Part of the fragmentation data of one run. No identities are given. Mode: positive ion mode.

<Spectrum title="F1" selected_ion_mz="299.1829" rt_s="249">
<masses>154.940 161.126 184.055 271.200 297.251 299.184</masses>
<heights>4 5 4 4 5 100</heights>
</Spectrum>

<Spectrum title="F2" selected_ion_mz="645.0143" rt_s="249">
<masses>154.961 245.039 337.088 376.877 401.947 414.804 442.766 500.944 510.744 539.849 605.914 607.113 625.095 645.014</masses>
<heights>21 23 23 21 23 19 22 24 19 19 24 19 19 100</heights>
</Spectrum>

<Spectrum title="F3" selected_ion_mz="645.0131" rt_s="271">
<masses>220.941 337.103 500.894 519.056 569.020 571.019 596.116 601.011 612.630 623.027 626.967 635.926 643.198 643.412</masses>
<heights>100 85 50 60 53 55 60 57 70 85 62 57 55 80</heights>
</Spectrum>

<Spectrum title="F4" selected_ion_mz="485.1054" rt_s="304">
<masses>116.971 132.986 171.012 225.040 266.891 273.857 281.926 301.064 353.089 373.104 373.241 445.010 482.230 483.333</masses>
<heights>54 54 63 60 100 54 49 57 77 51 66 51 60 71</heights>
</Spectrum>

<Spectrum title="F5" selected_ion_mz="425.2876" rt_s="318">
<masses>136.052 171.015 286.030 298.866 346.810 365.112 367.271 391.204 423.088 423.172 423.294</masses>
<heights>94 58 71 52 81 61 68 55 61 90 100</heights>
</Spectrum>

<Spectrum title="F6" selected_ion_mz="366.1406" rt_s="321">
<masses>247.160 305.227 306.110</masses>
<heights>100 89 95</heights>
</Spectrum>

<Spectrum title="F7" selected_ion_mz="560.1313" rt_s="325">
<masses>225.076 226.035 285.026 300.067 301.062 356.080 357.065 372.098 374.051 374.094 468.812 482.207 557.440 560.136</masses>
<heights>7 11 12 8 17 7 7 11 7 11 6 6 6 100</heights>
</Spectrum>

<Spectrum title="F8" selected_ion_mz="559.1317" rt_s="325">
<masses>223.061 225.064 287.011 299.060 299.086 301.060 355.070 357.061 358.057 371.086 372.106 373.095 374.100 559.133</masses>
<heights>4 2 2 3 2 2 3 5 2 4 2 12 5 100</heights>
</Spectrum>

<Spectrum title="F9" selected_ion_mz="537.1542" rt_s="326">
<masses>209.028 223.064 225.040 227.019 285.009 299.062 300.065 355.070 356.075 356.108 357.069 371.105 373.092 494.202</masses>
<heights>10 47 9 9 28 21 9 100 26 10 14 44 16 9</heights>
</Spectrum>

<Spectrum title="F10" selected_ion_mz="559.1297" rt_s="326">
<masses>223.060 287.008 289.042 298.081 300.081 301.062 343.223 355.068 360.068 371.102 373.108 453.699 556.994 559.130</masses>
<heights>7 4 3 2 5 9 3 3 3 3 7 3 3 100</heights>
</Spectrum>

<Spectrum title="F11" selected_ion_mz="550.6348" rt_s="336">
<masses>83.015 90.972 181.011 207.108 211.093 385.221 387.231 490.956 494.226 512.750 515.877 530.036 548.048 550.627</masses>
<heights>8 6 5 6 7 5 6 7 7 6 6 6 10 100</heights>
</Spectrum>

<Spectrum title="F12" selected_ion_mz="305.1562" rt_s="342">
<masses>204.098 229.860 237.985 250.855 252.903 263.870 263.891 265.053 279.960 280.899 282.896 284.808 298.928 305.155</masses>
<heights>7 8 13 6 15 8 6 7 7 26 12 6 16 100</heights>
</Spectrum>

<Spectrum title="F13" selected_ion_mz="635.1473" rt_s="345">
<masses>121.099 165.126 180.869 183.060 225.049 259.181 271.196 307.015 358.066 367.077 373.113 614.776 633.146 635.143</masses>
<heights>6 6 5 6 5 5 6 6 5 5 5 7 100 54</heights>
</Spectrum>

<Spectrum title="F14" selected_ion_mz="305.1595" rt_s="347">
<masses>117.953 179.137 212.892 235.902 238.913 248.079 259.107 262.888 280.895 282.898 284.905 289.065 303.139 305.155</masses>
<heights>7 4 6 5 6 4 6 14 6 4 5 4 5 100</heights>
</Spectrum>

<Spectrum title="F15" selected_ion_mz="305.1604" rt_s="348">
<masses>133.102 192.889 212.092 230.105 234.893 237.902 252.885 254.896 264.891 280.898 281.031 282.898 303.139 305.156</masses>
<heights>5 7 5 5 8 7 8 7 5 19 8 9 5 100</heights>
</Spectrum>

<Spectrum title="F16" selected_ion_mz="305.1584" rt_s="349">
<masses>95.046 111.040 153.087 162.918 170.981 234.889 248.110 252.886 255.905 264.894 280.901 282.898 303.140 305.161</masses>
<heights>5 4 5 8 5 8 4 8 5 11 20 8 14 100</heights>
</Spectrum>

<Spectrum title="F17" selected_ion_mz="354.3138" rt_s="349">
<masses>77.001 99.058 117.070 131.087 147.075 295.280 313.292 314.293 315.289 331.304 332.306 332.336 336.298 354.318</masses>
<heights>18 15 17 18 12 16 40 10 16 100 32 12 12 68</heights>
</Spectrum>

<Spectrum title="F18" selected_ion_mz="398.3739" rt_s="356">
<masses>83.047 97.099 135.112 143.006 193.053 198.182 199.073 211.200 268.267 303.298 321.320 337.990 338.342 339.341</masses>
<heights>5 5 6 5 6 9 6 5 6 6 20 5 100 37</heights>
</Spectrum>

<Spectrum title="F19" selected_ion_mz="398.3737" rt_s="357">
<masses>103.081 115.950 149.130 196.177 199.082 209.877 226.215 282.284 303.075 303.309 321.343 338.109 338.341 378.129</masses>
<heights>8 10 7 9 9 9 7 13 11 10 9 9 100 10</heights>
</Spectrum>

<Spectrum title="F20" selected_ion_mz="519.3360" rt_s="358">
<masses>149.058 186.964 195.087 235.054 291.112 347.177 348.179 403.239 404.238 459.302 460.308 479.502 481.283 500.324</masses>
<heights>7 9 8 14 25 100 20 54 16 55 39 7 18 7</heights>
</Spectrum>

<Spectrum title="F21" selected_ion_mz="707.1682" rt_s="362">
<masses>184.067 223.069 355.077 356.064 357.081 358.070 359.033 371.096 372.099 373.094 431.085 447.117 448.116 707.171</masses>
<heights>12 16 13 17 14 14 15 17 23 33 18 14 12 100</heights>
</Spectrum>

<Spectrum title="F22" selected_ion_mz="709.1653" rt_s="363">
<masses>190.902 224.058 224.080 227.043 356.072 357.068 373.099 374.106 447.117 665.329 699.807 707.030 707.166 709.168</masses>
<heights>2 2 2 2 3 4 4 3 5 2 2 3 100 66</heights>
</Spectrum>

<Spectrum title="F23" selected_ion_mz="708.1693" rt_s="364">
<masses>150.049 225.060 355.025 355.074 357.074 362.233 371.096 372.118 373.099 375.091 432.078 447.133 448.128 708.171</masses>
<heights>6 11 6 6 10 7 9 7 12 7 11 9 8 100</heights>
</Spectrum>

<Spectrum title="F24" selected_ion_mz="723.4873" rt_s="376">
<masses>137.048 269.225 297.078 439.213 495.263 551.325 553.333 607.391 608.391 663.451 664.456 665.458 666.452 685.437</masses>
<heights>7 6 7 7 18 20 8 32 18 100 28 8 6 11</heights>
</Spectrum>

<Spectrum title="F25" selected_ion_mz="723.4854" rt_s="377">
<masses>203.184 439.207 495.211 495.263 551.325 553.348 607.389 608.396 663.337 663.453 664.455 665.463 685.437 686.423</masses>
<heights>6 12 7 21 15 8 50 26 6 100 46 10 37 10</heights>
</Spectrum>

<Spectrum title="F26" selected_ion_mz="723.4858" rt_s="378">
<masses>439.245 440.217 495.261 496.270 551.329 552.339 607.386 608.399 663.453 664.454 665.468 666.469 685.433 686.442</masses>
<heights>6 4 23 7 22 9 35 16 100 50 16 4 25 5</heights>
</Spectrum>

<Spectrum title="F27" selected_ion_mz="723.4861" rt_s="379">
<masses>383.136 439.201 440.208 495.268 496.267 551.327 552.333 607.391 608.400 663.453 664.458 665.455 685.435 686.443</masses>
<heights>5 13 5 19 5 23 7 43 18 100 43 12 28 10</heights>
</Spectrum>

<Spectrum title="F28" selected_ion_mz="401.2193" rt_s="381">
<masses>115.960 117.956 271.115 285.958 324.656 336.991 352.679 352.833 353.181 353.672 354.180 354.671 395.971 399.312</masses>
<heights>9 15 6 6 6 7 100 9 20 19 12 8 8 7</heights>
</Spectrum>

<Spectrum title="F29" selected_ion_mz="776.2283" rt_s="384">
<masses>223.062 224.070 285.007 297.085 298.085 299.061 355.071 356.069 359.032 371.101 372.103 429.087 445.121 503.109</masses>
<heights>34 21 26 21 19 58 84 23 29 100 33 26 36 20</heights>
</Spectrum>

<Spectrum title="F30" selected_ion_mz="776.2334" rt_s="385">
<masses>223.063 297.079 299.062 355.072 356.070 359.029 371.102 372.104 373.101 429.089 430.090 445.119 447.121 503.111</masses>
<heights>26 24 26 49 13 21 100 33 22 31 15 43 18 16</heights>
</Spectrum>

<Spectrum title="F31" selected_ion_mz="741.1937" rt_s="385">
<masses>167.054 239.096 281.048 299.062 300.062 301.058 359.034 415.036 416.039 429.088 431.088 503.108 504.109 505.110</masses>
<heights>19 27 21 100 26 20 33 17 24 19 15 40 21 16</heights>
</Spectrum>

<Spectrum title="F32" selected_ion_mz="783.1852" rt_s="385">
<masses>124.081 150.049 301.056 302.064 337.113 356.071 357.063 371.098 373.097 374.089 432.086 663.464 781.183 783.186</masses>
<heights>8 8 8 6 10 8 7 6 19 7 7 9 100 38</heights>
</Spectrum>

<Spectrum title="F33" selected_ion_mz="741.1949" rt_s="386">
<masses>149.042 239.094 281.052 299.062 300.063 301.061 355.070 359.031 415.038 429.088 430.093 503.106 504.109 505.107</masses>
<heights>20 25 24 100 27 13 35 34 27 39 26 55 35 20</heights>
</Spectrum>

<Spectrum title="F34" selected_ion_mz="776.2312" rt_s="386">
<masses>223.065 285.010 297.082 299.058 355.068 356.070 357.071 359.026 371.098 372.100 429.094 445.121 447.116 503.108</masses>
<heights>23 22 47 30 63 22 18 18 100 29 28 51 21 19</heights>
</Spectrum>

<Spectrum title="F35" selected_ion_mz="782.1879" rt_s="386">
<masses>225.042 283.048 299.075 301.069 355.079 356.067 371.106 372.120 373.096 374.087 505.096 507.095 607.391 782.185</masses>
<heights>23 12 26 13 15 19 25 24 31 21 17 16 13 100</heights>
</Spectrum>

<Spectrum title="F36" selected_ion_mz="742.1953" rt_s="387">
<masses>149.044 225.038 239.094 299.061 301.061 355.071 356.063 359.031 429.084 430.105 431.082 503.106 504.098 506.110</masses>
<heights>15 14 40 100 23 35 16 24 18 16 18 67 17 16</heights>
</Spectrum>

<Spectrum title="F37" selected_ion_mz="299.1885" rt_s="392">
<masses>109.100 133.081 173.081 186.081 211.088 217.981 221.134 233.896 233.992 234.903 239.038 239.148 283.174 297.219</masses>
<heights>32 44 41 37 51 41 36 36 46 63 34 93 100 34</heights>
</Spectrum>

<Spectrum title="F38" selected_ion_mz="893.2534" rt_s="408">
<masses>223.062 297.081 299.060 355.068 356.071 357.068 359.027 371.101 372.107 373.096 429.089 445.122 446.115 503.107</masses>
<heights>27 16 32 100 49 17 18 75 34 22 44 39 19 25</heights>
</Spectrum>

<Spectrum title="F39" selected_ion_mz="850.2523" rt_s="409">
<masses>223.063 299.060 341.017 355.073 356.073 357.068 359.029 371.105 372.100 373.101 429.089 445.121 446.122 447.122</masses>
<heights>38 25 27 98 43 26 41 100 55 31 36 62 31 21</heights>
</Spectrum>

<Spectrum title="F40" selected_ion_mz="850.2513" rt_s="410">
<masses>266.999 297.083 299.064 355.072 356.072 357.067 371.101 372.105 373.101 429.089 430.087 445.117 446.121 447.114</masses>
<heights>15 22 22 78 29 21 100 33 21 26 17 39 26 15</heights>
</Spectrum>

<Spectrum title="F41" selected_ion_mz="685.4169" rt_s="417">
<masses>253.150 337.104 380.121 513.255 514.270 569.318 570.325 571.983 579.132 625.380 626.386 626.437 627.379 645.943</masses>
<heights>11 20 9 33 12 40 11 9 9 100 46 11 9 10</heights>
</Spectrum>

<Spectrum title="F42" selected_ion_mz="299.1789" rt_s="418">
<masses>133.098 134.070 209.101 217.069 228.005 239.144 242.055 253.175 253.912 258.133 281.244 283.180 299.183</masses>
<heights>7 6 7 7 7 15 7 12 4 5 5 11 100</heights>
</Spectrum>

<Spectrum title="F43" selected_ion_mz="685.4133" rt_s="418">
<masses>330.845 345.055 401.126 418.196 457.186 513.253 514.263 559.250 569.319 625.386 626.384 627.391 660.050 685.423</masses>
<heights>11 14 10 9 11 50 23 9 55 100 55 13 11 21</heights>
</Spectrum>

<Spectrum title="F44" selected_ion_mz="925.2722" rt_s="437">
<masses>223.065 224.061 355.068 356.072 357.071 359.029 371.099 372.102 373.098 429.091 430.097 445.118 519.152 520.141</masses>
<heights>28 16 96 23 39 18 100 40 21 18 17 43 16 17</heights>
</Spectrum>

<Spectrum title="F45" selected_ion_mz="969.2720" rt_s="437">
<masses>223.060 281.051 285.011 299.065 300.060 341.017 355.066 359.025 371.104 372.103 429.090 430.089 431.091 445.125</masses>
<heights>24 21 16 40 18 17 98 31 87 17 100 25 23 34</heights>
</Spectrum>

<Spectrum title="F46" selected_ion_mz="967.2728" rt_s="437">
<masses>299.064 355.070 356.068 357.064 371.102 372.100 373.094 429.089 430.092 431.086 445.116 446.121 447.114 520.146</masses>
<heights>44 83 17 22 100 22 24 52 34 22 52 16 17 16</heights>
</Spectrum>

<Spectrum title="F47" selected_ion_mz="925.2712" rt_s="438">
<masses>223.063 281.053 285.011 299.063 355.070 356.068 357.070 359.025 371.101 372.103 373.096 429.086 445.117 447.121</masses>
<heights>29 19 35 42 100 29 23 23 86 19 30 25 43 25</heights>
</Spectrum>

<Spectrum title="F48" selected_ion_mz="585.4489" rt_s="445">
<masses>137.053 289.080 304.823 313.028 314.196 315.793 410.839 472.713 500.931 529.373 541.462 547.485 558.019 585.444</masses>
<heights>15 18 12 14 15 16 13 13 14 28 13 19 21 100</heights>
</Spectrum>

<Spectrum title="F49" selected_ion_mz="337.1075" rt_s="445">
<masses>136.961 189.055 196.069 202.860 209.874 218.864 230.833 308.905 335.114 337.104</masses>
<heights>4 4 3 3 3 4 3 3 4 100</heights>
</Spectrum>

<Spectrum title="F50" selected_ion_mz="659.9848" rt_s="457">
<masses>250.918 253.000 382.688 400.777 428.834 497.211 505.103 525.671 531.789 538.053 556.788 561.395 594.769 659.981</masses>
<heights>10 8 10 16 8 11 9 9 8 11 9 13 9 100</heights>
</Spectrum>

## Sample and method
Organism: Homo sapiens
Acquired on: maXis
Sample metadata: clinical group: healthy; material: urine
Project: DrugMetabolism
